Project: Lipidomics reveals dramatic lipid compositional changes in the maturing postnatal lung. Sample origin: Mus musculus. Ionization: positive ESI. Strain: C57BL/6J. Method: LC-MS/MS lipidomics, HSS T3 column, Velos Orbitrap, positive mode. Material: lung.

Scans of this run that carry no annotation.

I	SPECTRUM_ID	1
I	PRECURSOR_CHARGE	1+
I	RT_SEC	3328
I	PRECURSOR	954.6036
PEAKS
276.1837;6,611.6891;9,691.3750;13,711.7733;20,759.5670;8
760.6447;100,834.3844;12,843.8171;17,857.0242;7,894.6628;13
895.7313;7,912.0425;9,924.7393;18,936.6976;49

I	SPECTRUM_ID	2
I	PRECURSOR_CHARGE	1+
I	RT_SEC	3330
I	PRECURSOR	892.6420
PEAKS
183.9930;2,421.4257;2,622.4637;2,707.5933;100,708.2787;3
760.7533;2,818.6782;2,832.6482;4,833.6068;4,834.6844;39
874.6672;15

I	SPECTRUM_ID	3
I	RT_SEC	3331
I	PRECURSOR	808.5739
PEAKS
184.0121;100,184.8676;4,625.6506;6,667.5767;5,748.8649;6
749.5377;29,750.5616;28,790.5759;5

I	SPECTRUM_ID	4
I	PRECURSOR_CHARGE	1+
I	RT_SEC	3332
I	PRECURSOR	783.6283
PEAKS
184.0308;100,185.0180;10,725.5774;12,766.6583;17

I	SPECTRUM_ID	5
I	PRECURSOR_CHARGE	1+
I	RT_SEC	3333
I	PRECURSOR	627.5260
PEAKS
130.9889;21,145.0268;28,159.0726;19,171.0512;16,173.0377;15
185.0383;19,201.1148;25,203.1031;50,215.0954;25,239.1990;40
297.2041;30,313.2317;72,315.2280;19,371.2693;100

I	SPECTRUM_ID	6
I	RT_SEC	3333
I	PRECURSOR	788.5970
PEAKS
183.9716;100,184.9680;25,186.0053;10,729.6272;3,745.4696;5

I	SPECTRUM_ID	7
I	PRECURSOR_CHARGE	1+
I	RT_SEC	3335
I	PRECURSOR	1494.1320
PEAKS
734.5488;92,748.5762;14,760.5892;100,761.5780;3,774.6411;14
917.7023;6,943.6370;6,1435.0181;6

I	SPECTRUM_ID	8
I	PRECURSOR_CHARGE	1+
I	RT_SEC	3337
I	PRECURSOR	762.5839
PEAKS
184.0394;100,184.9965;28,186.0279;12,378.2903;3

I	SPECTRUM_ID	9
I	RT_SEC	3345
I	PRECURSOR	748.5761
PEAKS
183.9990;100,364.2089;26,385.2780;12,579.5198;3,730.5405;5

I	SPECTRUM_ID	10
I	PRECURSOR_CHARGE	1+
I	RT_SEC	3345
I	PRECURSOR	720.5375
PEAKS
551.4930;3,577.5328;10,578.6368;12,579.5471;100,580.1652;4

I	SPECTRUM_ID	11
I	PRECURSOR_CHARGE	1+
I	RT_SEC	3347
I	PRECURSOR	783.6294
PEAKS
184.0505;100,600.5875;4,724.5452;17,765.6431;17

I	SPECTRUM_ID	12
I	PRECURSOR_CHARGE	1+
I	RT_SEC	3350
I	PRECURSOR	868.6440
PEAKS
184.1879;4,478.3635;2,504.4051;4,530.3288;7,560.4403;2
652.5940;2,683.5897;59,727.5582;9,736.2976;2,808.6060;11
809.5568;4,810.6044;100,850.4426;6

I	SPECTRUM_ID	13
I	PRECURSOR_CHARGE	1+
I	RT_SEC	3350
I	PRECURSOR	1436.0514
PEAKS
577.5463;71,676.5573;4,718.6256;100,786.7365;14,812.8920;4
1376.7219;5,1418.2793;10

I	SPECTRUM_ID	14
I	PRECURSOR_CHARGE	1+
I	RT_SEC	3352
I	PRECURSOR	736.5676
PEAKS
124.9989;6,184.0717;100,185.0753;27,186.0760;12

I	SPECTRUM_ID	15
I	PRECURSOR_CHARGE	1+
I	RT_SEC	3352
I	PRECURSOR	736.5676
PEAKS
184.0079;100,185.0154;33,186.0126;15,687.1298;3

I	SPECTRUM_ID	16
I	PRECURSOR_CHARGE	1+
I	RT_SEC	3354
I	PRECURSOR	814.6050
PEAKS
120.9651;7,124.9990;4,164.0069;8,184.0717;100,185.0753;40
186.0760;40,187.0796;8,651.5276;8,673.5107;26,771.4825;3

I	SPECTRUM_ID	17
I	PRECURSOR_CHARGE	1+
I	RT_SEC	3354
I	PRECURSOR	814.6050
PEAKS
184.0307;54,185.0146;24,186.0543;22,187.0917;6,673.5531;86
674.5906;4,691.5251;6,771.5234;100,772.5425;4

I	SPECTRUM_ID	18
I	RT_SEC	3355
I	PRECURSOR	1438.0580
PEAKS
577.6223;56,578.6194;100,579.4087;62,660.6650;36,677.5288;36
678.7021;90,704.6200;36,706.5031;55,716.9249;41,718.5881;76
760.6735;46,790.3458;51,918.5839;40,1420.3114;68

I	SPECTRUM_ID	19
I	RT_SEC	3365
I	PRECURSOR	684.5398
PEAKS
293.1926;3,294.2438;5,311.2382;5,312.2635;11,313.2424;6
337.2674;38,338.2416;68,339.2131;38,340.1744;4,385.2417;6
386.2179;7,387.3502;7,649.5115;17,667.5501;100

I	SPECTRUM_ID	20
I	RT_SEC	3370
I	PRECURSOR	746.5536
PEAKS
184.0435;49,185.0623;5,577.5695;7,603.6794;10,604.6035;13
605.5728;100,606.3955;3,728.6373;7

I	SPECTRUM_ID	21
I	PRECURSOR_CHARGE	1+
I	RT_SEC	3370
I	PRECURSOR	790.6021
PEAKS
124.9991;3,184.0720;100,185.0755;37,186.0762;35,187.0798;8

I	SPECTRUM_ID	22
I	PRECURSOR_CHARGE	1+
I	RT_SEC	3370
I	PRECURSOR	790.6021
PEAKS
183.9953;100,184.9879;46,185.9685;37,186.9490;15,187.9938;3
405.4319;2,526.2993;2,527.2838;2,605.5709;12,649.6067;14
731.5714;7,747.4989;9,772.4928;3

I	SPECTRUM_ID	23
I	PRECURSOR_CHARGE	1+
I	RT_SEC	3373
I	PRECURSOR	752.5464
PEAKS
361.3278;3,364.2227;21,365.2258;30,366.2283;15,387.2523;6
388.2310;19,389.2396;10,391.2662;4,392.2606;8,393.2658;9
394.2654;5,416.3149;3,611.4663;100,734.5465;16

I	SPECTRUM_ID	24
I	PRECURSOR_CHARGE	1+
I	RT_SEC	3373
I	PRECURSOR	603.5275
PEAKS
135.0468;7,149.0469;5,151.0385;3,163.0622;4,165.0686;3
239.1812;3,247.2134;18,265.2164;89,291.2161;6,321.2536;18
347.2098;9,529.4934;19,547.5162;4,603.5362;100

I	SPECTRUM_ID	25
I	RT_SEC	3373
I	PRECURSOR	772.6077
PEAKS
183.9841;100,184.9440;23,185.9442;10,386.2208;3,414.2985;3
507.3315;2,603.6145;4,631.5455;19,648.5567;16,649.4814;7
713.5786;4,729.4518;74,730.1567;3,754.6813;2

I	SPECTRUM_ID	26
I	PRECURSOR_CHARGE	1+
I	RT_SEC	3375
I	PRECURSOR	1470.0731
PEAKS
497.2526;6,585.6998;7,603.6737;13,630.5339;8,683.5425;7
734.6556;100,735.7654;80,736.6415;58,744.7291;11,745.3611;5
748.6080;8,749.6655;29,750.6603;24,1411.2238;18

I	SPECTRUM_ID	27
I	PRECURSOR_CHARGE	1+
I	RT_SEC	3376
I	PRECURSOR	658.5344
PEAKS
311.2122;15,313.2762;5,337.2718;5,363.2892;5,387.2843;13
623.5187;15,641.5102;100,642.1336;3

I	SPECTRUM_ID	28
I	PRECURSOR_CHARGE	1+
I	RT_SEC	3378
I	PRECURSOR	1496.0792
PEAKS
708.4177;14,734.6961;48,735.6766;96,736.7010;49,749.6962;12
760.6641;44,761.6457;100,762.6424;34,774.6381;11,775.6458;14
787.7268;11,943.9706;7,944.8311;10,1437.0823;9

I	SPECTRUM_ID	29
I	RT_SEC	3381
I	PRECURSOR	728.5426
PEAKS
184.0719;32,215.9258;5,260.7843;5,267.2822;5,363.2869;50
364.2890;100,365.2922;73,366.2650;7,420.7425;5,442.0580;5
516.6803;5,568.5908;4,596.4680;5,710.5723;5

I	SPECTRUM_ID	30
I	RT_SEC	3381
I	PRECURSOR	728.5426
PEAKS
363.2900;15,364.2492;80,365.2215;100,366.2090;54,587.5326;22
710.5365;24

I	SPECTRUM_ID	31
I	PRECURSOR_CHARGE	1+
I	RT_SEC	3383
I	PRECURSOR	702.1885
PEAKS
207.0263;6,209.0237;4,237.0137;100,237.9879;33,238.9906;42
311.0486;15,312.1191;6,313.0417;8,355.0281;3,357.0924;5
384.9980;4,387.0424;6,431.1362;4,685.0586;3

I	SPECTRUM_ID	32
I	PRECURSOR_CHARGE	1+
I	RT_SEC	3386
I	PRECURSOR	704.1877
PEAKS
124.9985;3,184.0716;100,185.0748;5,225.0601;3,237.0773;84
238.0779;40,239.0736;67,240.0749;15,241.0705;8,311.0943;3
313.0913;2,315.0862;2,646.7784;2

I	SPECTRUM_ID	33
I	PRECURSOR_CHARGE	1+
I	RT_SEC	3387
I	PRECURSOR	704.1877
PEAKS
183.9700;80,207.0719;8,209.0497;6,237.0054;85,238.0730;61
239.0225;100,240.0992;26,241.0299;11,311.0785;8,312.1436;6
313.1030;17,356.1084;6,387.2048;10,389.0756;7

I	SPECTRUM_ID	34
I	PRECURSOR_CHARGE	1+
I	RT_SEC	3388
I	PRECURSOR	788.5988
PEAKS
184.0047;100,184.9833;30,186.0249;14

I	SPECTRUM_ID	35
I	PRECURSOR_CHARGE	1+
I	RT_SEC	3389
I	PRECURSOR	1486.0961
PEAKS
577.4549;8,627.5657;54,692.3638;15,703.6742;11,718.5481;100
719.2900;7,737.3317;54,738.8173;9,751.4216;12,768.5557;42
769.5303;21,794.6093;18,892.4832;11,951.6530;20

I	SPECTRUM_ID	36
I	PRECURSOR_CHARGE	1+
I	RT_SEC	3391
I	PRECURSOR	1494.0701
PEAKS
707.5395;22,708.5924;12,734.5627;49,735.6970;75,737.2198;7
748.6282;14,749.6874;16,760.6876;100,761.7018;52,774.6782;13
775.7885;9,787.7780;12,788.5931;14,944.7523;10

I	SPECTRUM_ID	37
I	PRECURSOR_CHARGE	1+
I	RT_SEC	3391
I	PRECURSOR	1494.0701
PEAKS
706.7896;17,707.6793;18,708.5746;10,734.5952;96,748.6730;18
759.7438;8,760.5934;100,774.6370;31,786.6620;23,787.6934;26
788.5740;31,801.7512;7,917.6583;14,943.6937;6

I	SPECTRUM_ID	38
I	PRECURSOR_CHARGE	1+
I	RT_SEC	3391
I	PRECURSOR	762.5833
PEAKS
184.0325;100,185.0244;28,186.0266;10,378.3433;2

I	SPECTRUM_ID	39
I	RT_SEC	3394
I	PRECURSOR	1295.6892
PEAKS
326.3601;14,508.3019;100,509.3096;24,510.3610;44,627.5726;19
654.2476;16,786.6085;46,787.6313;86,788.5934;45,800.7313;22
801.7848;12,1154.8837;14,1172.6770;13,1279.2844;14

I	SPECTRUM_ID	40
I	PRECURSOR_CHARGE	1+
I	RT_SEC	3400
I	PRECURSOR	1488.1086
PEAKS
603.5181;98,629.5852;5,718.5925;43,719.6254;6,733.7030;10
744.5258;63,768.7050;7,769.7342;11,770.6946;100,784.6935;17
786.6133;7,901.7820;9,953.7836;4,1429.4185;4

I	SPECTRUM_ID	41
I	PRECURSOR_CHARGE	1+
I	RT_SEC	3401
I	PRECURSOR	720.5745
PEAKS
124.9989;3,184.0717;100,185.0753;24,186.0760;10

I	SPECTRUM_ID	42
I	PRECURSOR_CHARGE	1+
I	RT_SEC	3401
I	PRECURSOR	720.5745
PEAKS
184.0277;100,185.0065;28,185.9783;13,479.3387;3,480.3315;7
579.4850;2

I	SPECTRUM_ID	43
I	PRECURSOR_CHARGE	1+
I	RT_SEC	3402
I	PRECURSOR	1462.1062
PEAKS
308.0562;5,577.5142;7,676.6929;11,693.1692;15,702.6937;3
716.5078;2,718.6193;7,732.6298;13,743.5383;2,744.6932;100
760.5297;8,859.7592;5,943.1653;6

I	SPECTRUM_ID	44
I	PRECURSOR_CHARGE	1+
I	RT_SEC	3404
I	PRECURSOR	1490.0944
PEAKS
603.5593;35,604.6503;100,605.6475;21,704.6140;23,718.5311;24
719.5215;37,744.5825;44,745.6052;62,746.6463;36,770.6034;29
771.5774;58,785.3635;22,786.5703;33,970.6906;38

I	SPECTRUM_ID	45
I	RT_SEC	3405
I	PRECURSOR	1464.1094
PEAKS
480.4357;20,678.5554;59,693.3423;21,718.5812;33,744.8037;42
745.7056;100,746.8596;37,748.6829;60,758.6235;52,760.5729;20
786.6215;83,882.5718;33,943.5831;26,967.9963;20

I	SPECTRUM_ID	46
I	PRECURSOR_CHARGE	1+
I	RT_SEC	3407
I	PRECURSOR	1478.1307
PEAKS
718.5942;85,719.5608;86,732.6395;13,733.6893;9,760.5627;97
761.5927;100,774.5743;12,775.5956;12,804.7572;3,901.6562;4
902.6429;6,943.6853;6,944.7278;8,1420.1761;7

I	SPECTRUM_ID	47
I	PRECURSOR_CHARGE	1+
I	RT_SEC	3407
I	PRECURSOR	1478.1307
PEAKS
718.5786;93,719.6602;4,732.5714;12,759.7131;3,760.6049;100
761.6210;2,774.6260;16,901.7084;6,943.6559;8,1419.1080;6

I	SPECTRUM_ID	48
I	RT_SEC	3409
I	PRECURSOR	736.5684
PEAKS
184.0719;100,185.0755;25,186.0762;11,736.5711;3

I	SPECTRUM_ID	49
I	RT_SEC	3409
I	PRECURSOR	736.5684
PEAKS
184.0034;100,185.0169;30,185.9857;14,719.5858;4

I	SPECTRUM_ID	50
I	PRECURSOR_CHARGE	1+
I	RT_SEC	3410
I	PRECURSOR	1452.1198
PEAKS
718.5849;88,719.5235;4,732.6697;15,733.6451;3,734.5905;100
748.5602;14,901.6277;5,917.7714;7,1393.0652;6

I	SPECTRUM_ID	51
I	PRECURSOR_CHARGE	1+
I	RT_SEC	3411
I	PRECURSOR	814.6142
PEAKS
184.0060;100,184.9838;26,185.9984;11,629.5269;4,673.5581;6
771.5581;2

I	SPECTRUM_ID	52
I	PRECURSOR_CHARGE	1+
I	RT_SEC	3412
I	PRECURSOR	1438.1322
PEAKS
718.6199;64,719.6113;100,720.6017;65,732.7288;9,733.5990;14
734.5918;9,901.7913;3,902.7732;9,903.7262;7,1379.1646;6

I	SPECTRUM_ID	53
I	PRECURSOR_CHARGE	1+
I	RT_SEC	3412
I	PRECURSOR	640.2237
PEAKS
207.0031;3,237.0414;100,311.0682;14,355.0171;4,369.0746;2
371.0428;15,385.0908;6,445.0646;2,459.1032;4,519.1231;3
533.0532;4

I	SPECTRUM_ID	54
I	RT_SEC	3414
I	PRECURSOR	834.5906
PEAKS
184.0195;78,266.9177;4,341.0888;3,355.1078;9,371.0786;17
429.1264;10,445.1446;9,651.6310;19,774.4692;2,775.5116;100
776.3475;3,816.6005;2

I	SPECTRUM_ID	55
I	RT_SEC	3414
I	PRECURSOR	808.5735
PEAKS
184.0358;13,625.5253;19,653.5688;11,667.5823;5,748.8761;5
749.5137;100,750.4745;3

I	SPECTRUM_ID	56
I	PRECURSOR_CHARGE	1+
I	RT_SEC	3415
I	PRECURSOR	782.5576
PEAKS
184.0324;28,599.5331;4,627.5608;35,641.5607;100,642.4597;4
723.4984;22

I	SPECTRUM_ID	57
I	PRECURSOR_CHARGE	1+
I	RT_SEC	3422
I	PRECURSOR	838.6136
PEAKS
184.0273;100,184.9985;28,186.0202;12,653.5587;19,697.6111;12

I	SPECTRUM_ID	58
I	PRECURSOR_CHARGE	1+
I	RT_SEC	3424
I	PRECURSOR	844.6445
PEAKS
183.9725;11,659.6046;100,660.3413;4,703.5579;24,786.6846;21
801.5834;3,826.6106;5

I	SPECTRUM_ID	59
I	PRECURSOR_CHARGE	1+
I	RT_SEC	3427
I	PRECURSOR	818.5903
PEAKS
184.0302;100,184.7853;3,508.4440;3,550.3247;15,633.5754;15
677.5360;5,758.5240;7,759.5743;9,760.7297;9,800.5162;5

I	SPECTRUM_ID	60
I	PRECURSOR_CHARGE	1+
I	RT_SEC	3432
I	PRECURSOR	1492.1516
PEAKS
706.5485;3,718.5803;78,719.5040;2,732.7076;11,774.5973;100
786.6354;5,788.6271;11,901.6599;4,957.6552;7,1433.1350;6

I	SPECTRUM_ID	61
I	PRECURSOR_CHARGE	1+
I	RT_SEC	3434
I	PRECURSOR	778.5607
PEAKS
184.0276;4,385.3018;16,386.2662;35,387.2742;23,389.3054;39
390.2636;100,391.1205;5,392.2965;67,393.2958;100,394.2626;56
416.3051;5,637.5804;10,760.5312;52,761.3572;2

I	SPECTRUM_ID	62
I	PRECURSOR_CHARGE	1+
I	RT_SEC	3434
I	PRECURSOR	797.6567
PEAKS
184.0508;100,185.0128;18,186.0178;4,414.3670;2,629.5994;4
657.5464;31,675.5704;4,739.5149;4,755.5162;42,756.6119;3
780.6771;14

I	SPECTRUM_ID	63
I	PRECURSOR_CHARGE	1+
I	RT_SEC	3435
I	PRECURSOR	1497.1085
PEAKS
720.6637;66,721.7471;62,722.6357;66,735.7798;58,736.6303;100
737.9355;64,749.6938;69,760.5696;53,761.6912;61,762.6287;81
774.6148;68,775.5746;69,776.7062;91,777.6475;89

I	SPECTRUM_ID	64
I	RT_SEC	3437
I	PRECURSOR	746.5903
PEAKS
183.9897;100,184.9907;29,185.9768;10,481.4416;2,505.3198;4
506.3655;6,605.6345;4

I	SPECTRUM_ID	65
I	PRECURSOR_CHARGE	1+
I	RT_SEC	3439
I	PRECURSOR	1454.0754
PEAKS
718.6292;32,719.6955;40,720.6905;77,732.7466;4,733.6422;6
734.5745;100,735.6131;55,736.6354;42,748.7548;21,749.7259;12
903.5687;6,917.6757;10,918.7156;6,1395.1766;12

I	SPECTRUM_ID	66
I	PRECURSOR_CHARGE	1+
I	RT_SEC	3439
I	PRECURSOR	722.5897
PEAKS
124.9989;3,184.0718;100,185.0754;26,186.0761;12

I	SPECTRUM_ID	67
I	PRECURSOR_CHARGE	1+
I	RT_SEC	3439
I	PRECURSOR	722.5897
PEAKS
183.9938;100,184.9852;32,185.9818;15

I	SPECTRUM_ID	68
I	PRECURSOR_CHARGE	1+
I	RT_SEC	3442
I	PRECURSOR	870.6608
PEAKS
184.0542;7,190.1611;2,288.0679;53,684.5475;4,685.6453;70
686.5537;2,729.6262;100,730.3397;2,810.6418;3,811.6233;6
812.6326;66,813.4536;3,852.3639;2,853.6396;3

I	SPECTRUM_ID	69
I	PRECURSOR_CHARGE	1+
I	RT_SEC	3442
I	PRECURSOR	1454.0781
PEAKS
718.7293;7,720.5713;80,721.6976;100,722.6442;57,734.6188;28
735.6050;82,736.6305;41,737.6658;16,748.8748;7,749.7169;19
918.8469;7,919.7223;12,1396.7240;6,1397.3269;11

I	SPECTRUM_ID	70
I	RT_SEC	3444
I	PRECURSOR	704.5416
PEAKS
184.0716;37,185.0757;3,266.2804;2,267.2859;4,313.2710;4
314.2752;6,315.2777;4,339.2866;57,340.2900;100,341.2931;66
364.2585;12,365.2614;15,366.2647;9,686.5333;3

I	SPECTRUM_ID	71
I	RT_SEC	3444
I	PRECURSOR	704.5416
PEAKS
184.0443;6,339.2744;16,340.2942;27,341.2599;19,364.2542;66
365.2623;100,366.2352;56,366.8989;3,390.2566;4,391.2698;7
392.2528;3,535.5637;5,685.5724;2,686.5436;29

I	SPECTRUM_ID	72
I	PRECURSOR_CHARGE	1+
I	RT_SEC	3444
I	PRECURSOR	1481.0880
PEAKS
707.7313;9,719.6724;12,720.6188;100,721.5688;94,734.6992;18
735.7096;14,736.5878;7,746.7310;10,760.6274;67,761.6672;79
762.7322;10,774.6724;22,775.7051;22,1422.0856;8

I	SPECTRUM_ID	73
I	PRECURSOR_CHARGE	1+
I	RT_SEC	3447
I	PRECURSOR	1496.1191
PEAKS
720.6263;60,721.6727;100,722.6708;35,735.7136;35,736.5656;14
774.6843;58,775.6260;77,776.6349;30,789.6764;31,790.7032;12
944.8230;8,958.8928;18,959.8102;10,1437.2153;30

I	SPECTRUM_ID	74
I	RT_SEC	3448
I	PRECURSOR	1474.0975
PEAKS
340.2962;9,629.6437;100,630.5037;22,662.4393;8,702.6748;29
718.6725;20,730.4357;13,735.1663;6,741.8690;10,771.5900;26
772.9092;23,796.7351;8,844.5626;19,937.7827;21

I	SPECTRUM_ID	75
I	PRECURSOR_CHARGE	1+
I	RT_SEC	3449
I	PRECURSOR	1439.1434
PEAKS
718.5557;4,719.6175;7,720.6100;100,721.5928;11,722.5828;6
734.6272;13,903.6166;9,1381.0919;5

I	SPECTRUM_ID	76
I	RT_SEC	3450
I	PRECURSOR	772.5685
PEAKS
184.0717;100,185.0751;15,186.0764;2,629.5438;5,630.5482;9
631.5519;65

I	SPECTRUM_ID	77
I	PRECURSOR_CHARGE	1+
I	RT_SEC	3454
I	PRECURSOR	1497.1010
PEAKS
655.6837;43,687.7050;6,721.6652;12,723.4805;9,734.9086;9
770.5902;8,795.6477;10,796.5594;100,866.5195;26,921.5216;11
962.6158;32,966.0553;9,1175.9515;11,1464.0183;12

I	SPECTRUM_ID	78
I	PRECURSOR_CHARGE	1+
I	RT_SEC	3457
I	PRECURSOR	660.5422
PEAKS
294.1788;4,311.2552;3,312.1945;6,313.2296;23,314.2489;35
315.2233;16,337.2938;5,363.3549;4,385.2064;2,386.2418;4
387.2514;4,625.5272;12,643.4814;100,644.2269;3

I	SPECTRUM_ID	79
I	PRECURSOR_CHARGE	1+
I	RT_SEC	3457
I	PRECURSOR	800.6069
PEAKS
184.0036;100,631.5886;3,659.5426;10,677.5815;3,757.5105;30
758.4620;4,782.5907;2

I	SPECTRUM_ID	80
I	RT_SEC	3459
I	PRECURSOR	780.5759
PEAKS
364.2683;5,365.2191;7,366.2354;3,389.2666;3,390.2379;17
391.2526;20,392.2550;9,415.3254;2,416.2970;5,417.2856;4
639.5251;100,640.1959;5,762.5444;8

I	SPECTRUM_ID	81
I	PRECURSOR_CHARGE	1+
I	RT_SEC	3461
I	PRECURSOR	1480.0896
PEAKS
719.6674;6,720.5898;100,721.7887;5,733.6378;6,734.5938;38
735.6586;5,746.6059;39,748.6049;7,760.6133;49,761.6794;4
762.6559;7,774.7005;13,943.7504;8,1421.0673;7

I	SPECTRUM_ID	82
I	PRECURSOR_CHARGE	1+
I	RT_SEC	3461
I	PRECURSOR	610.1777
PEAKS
149.0437;18,167.0542;7,221.0826;29,225.0411;3,239.0930;18
281.0490;13,285.0076;42,299.0594;25,344.9740;7,355.0674;100
373.0773;2,400.9815;12,415.0339;9,418.9920;9

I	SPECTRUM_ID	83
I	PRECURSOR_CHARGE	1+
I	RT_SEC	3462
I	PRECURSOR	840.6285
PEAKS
184.0163;100,184.9958;28,186.0199;8,655.5853;29

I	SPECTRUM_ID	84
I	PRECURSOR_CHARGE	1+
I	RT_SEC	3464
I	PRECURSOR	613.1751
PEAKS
149.0436;27,221.0824;33,222.0832;21,223.0785;17,285.0075;25
286.0077;30,287.0044;32,300.0591;20,301.0568;22,302.0569;17
355.0674;41,356.0680;83,357.0650;100,358.0655;100

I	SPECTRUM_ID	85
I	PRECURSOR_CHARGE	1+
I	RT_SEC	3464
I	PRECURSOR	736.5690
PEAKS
183.9890;100,184.9942;30,186.0103;14,736.5725;3

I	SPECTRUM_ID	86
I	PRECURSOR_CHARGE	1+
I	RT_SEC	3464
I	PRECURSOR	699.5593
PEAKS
227.2779;20,237.0695;100,266.9859;16,311.0830;22,371.3659;21
385.3580;21,389.2311;43,411.3418;17,429.1551;48,464.4171;24
558.5987;19,656.5746;41,681.5662;77,682.8340;47

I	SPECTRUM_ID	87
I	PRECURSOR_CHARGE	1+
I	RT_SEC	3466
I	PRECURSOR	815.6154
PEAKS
124.9990;4,184.0719;100,185.0755;29,186.0762;21,187.0798;2

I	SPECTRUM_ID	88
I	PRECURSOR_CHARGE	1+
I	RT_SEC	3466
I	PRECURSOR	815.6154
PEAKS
184.0008;100,184.9905;35,185.9909;23,186.9572;3

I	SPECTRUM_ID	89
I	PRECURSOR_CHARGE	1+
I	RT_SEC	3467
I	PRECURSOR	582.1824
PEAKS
149.0438;36,211.0247;13,221.0824;31,223.0617;100,225.0408;100
227.0205;25,239.0926;20,281.0485;13,283.0284;23,285.0073;24
299.0595;32,341.0171;16,344.9743;20,359.0253;40

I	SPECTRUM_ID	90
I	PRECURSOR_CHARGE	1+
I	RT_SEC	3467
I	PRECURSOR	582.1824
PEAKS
193.0135;14,206.9828;91,221.0277;71,266.9908;69,281.0272;98
341.0089;100,355.0343;58,369.1067;19,401.0212;35,415.0305;93
429.1147;34,475.0979;18,489.0437;37,563.1021;28

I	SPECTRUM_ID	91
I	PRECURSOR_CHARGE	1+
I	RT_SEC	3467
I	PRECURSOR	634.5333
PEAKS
285.2215;4,313.2467;15,335.2746;2,339.2481;8,361.2454;6
389.3703;4,599.4953;18,617.4592;100,618.2477;2
